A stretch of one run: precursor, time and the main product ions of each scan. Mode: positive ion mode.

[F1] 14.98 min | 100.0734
<pre>
(87.004,100%)
(96.009,53%)
(77.998,11%)
(90.948,9%)
(100.077,4%)
(97.008,2%)
(88.003,2%)
</pre>

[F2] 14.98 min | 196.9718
<pre>
(173.987,100%)
(150.968,50%)
(155.976,41%)
(132.958,39%)
(158.962,38%)
(176.974,22%)
(153.980,18%)
(131.002,16%)
(157.977,16%)
(175.987,15%)
(171.995,13%)
(150.988,13%)
(146.961,11%)
(195.029,11%)
(166.986,11%)
(90.949,10%)
(114.973,10%)
(109.057,10%)
</pre>

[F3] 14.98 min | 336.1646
<pre>
(336.165,100%)
(273.130,85%)
(305.944,81%)
(279.805,80%)
(137.980,74%)
(246.892,74%)
(282.925,72%)
(174.904,67%)
(113.977,63%)
(143.994,63%)
(87.962,61%)
(161.011,61%)
(164.983,61%)
(169.016,59%)
(298.798,59%)
(224.992,57%)
(312.198,57%)
(164.011,56%)
</pre>

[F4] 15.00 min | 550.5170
<pre>
(526.995,100%)
(115.961,42%)
(74.932,35%)
(525.991,34%)
(527.493,33%)
(470.990,32%)
(133.976,28%)
(527.993,27%)
(246.923,27%)
(503.218,24%)
(510.509,23%)
(460.017,20%)
(247.932,20%)
(272.972,18%)
(528.226,18%)
(229.899,17%)
(446.130,17%)
(490.780,17%)
</pre>

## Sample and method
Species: Mus musculus
MS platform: maXis
Run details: antibiotics: none; strain: C57Bl/6; method: reverse phase C18, ESI positive, maXis Impact HD; health: NASH, obese, no b or t cells; treatment: high-fat diet; material: feces; genotype: Rag1 knockout; time: 11 months; extract: ethanol-water (9:1)
Data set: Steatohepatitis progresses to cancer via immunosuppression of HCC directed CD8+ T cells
